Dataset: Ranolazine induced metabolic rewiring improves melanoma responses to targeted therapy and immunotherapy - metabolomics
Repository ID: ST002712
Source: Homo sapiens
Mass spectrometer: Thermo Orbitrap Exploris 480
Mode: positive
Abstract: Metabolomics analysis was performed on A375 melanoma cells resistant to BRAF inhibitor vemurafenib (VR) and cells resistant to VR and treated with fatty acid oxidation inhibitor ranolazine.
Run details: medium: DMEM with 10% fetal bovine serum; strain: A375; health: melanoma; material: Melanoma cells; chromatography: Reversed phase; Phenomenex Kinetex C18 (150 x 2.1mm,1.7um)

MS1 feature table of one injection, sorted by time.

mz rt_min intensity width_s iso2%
128.118 3.68 4.8e5 4 -
146.980 3.68 2.4e5 2 -
538.162 3.68 1.3e5 6 -
180.124 3.69 6.3e4 4 -
140.082 3.69 1.1e6 2 -
87.092 3.69 9.3e5 2 -
128.118 3.69 7.4e5 1 -
97.076 3.69 6.6e5 1 -
126.103 3.69 5.7e5 2 -
111.092 3.69 5.6e5 2 4
95.061 3.69 4.9e5 2 -
112.087 3.69 4.7e5 2 -
110.071 3.69 4.5e5 4 -
96.068 3.69 2.8e5 2 -
98.071 3.69 2.7e5 5 -
113.107 3.69 2.4e5 2 -
138.103 3.69 2.3e5 4 -
70.065 3.69 2.0e5 2 -
176.106 3.69 1.8e5 2 -
114.074 3.69 1.8e5 4 -
155.129 3.69 1.7e5 4 -
72.081 3.69 1.4e5 2 -
135.079 3.69 1.3e5 4 -
109.076 3.69 1.3e5 4 -
152.118 3.69 1.3e5 2 -
169.145 3.69 1.2e5 2 -
101.107 3.69 1.2e5 2 -
72.044 3.69 1.2e5 2 -
108.068 3.69 1.2e5 4 -
138.066 3.69 1.1e5 4 -
125.107 3.69 1.1e5 3 -
120.056 3.69 1.1e5 5 -
119.086 3.69 1.0e5 3 -
194.140 3.69 9.9e4 2 -
137.082 3.69 8.6e4 4 -
115.050 3.69 8.2e4 3 -
149.095 3.69 8.1e4 2 -
68.049 3.69 7.5e4 5 -
142.134 3.69 7.0e4 4 -
139.098 3.69 6.3e4 4 -
141.066 3.69 5.2e4 7 -
204.124 3.69 4.9e4 3 -
94.053 3.69 4.3e4 3 -
139.123 3.69 4.2e4 3 -
147.067 3.69 4.1e4 3 -
790.573 3.70 4.3e4 3 -
277.128 3.70 2.0e5 26 -
203.091 3.70 4.6e4 11 -
146.980 3.71 3.1e5 1 -
81.046 3.72 8.3e4 2 -
123.079 3.73 7.1e5 2 -
68.268 3.73 2.5e5 1 -
82.053 3.73 1.2e5 1 -
146.980 3.74 6.6e5 2 -
597.379 3.74 3.3e5 3 -
68.379 3.74 1.8e5 3 -
75.158 3.74 1.8e5 2 -
75.270 3.74 7.7e4 2 -
491.337 3.74 6.1e4 2 -
68.268 3.75 4.7e5 3 -
641.425 3.75 3.8e5 3 -
622.370 3.75 7.2e4 4 -
294.155 3.75 4.6e4 24 -
71.158 3.75 4.5e4 3 -
133.064 3.75 4.4e4 1 -
126.103 3.76 9.9e5 3 -
97.076 3.76 9.7e5 2 -
140.082 3.76 9.6e5 1 -
163.098 3.76 9.3e5 1 -
123.079 3.76 9.0e5 1 -
110.071 3.76 8.3e5 2 -
111.092 3.76 7.8e5 2 -
153.113 3.76 7.3e5 2 -
122.071 3.76 5.9e5 1 -
112.087 3.76 5.8e5 1 -
803.544 3.76 5.7e5 2 15
167.129 3.76 4.6e5 2 -
727.453 3.76 4.4e5 2 -
161.082 3.76 4.0e5 1 -
95.061 3.76 4.0e5 2 -
179.093 3.76 3.7e5 2 -
151.098 3.76 3.7e5 2 -
136.087 3.76 3.6e5 1 -
149.082 3.76 3.2e5 2 -
166.097 3.76 2.9e5 2 -
138.103 3.76 2.8e5 2 -
74.060 3.76 2.8e5 26 -
98.071 3.76 2.7e5 2 -
125.071 3.76 2.7e5 2 -
149.023 3.76 2.7e5 3 -
131.082 3.76 2.7e5 3 -
107.061 3.76 2.6e5 2 -
70.065 3.76 2.6e5 2 -
96.068 3.76 2.6e5 1 -
101.035 3.76 2.6e5 2 -
167.093 3.76 2.5e5 1 -
679.432 3.76 2.4e5 3 -
175.098 3.76 2.3e5 1 -
135.079 3.76 2.0e5 1 -
140.118 3.76 1.9e5 2 -
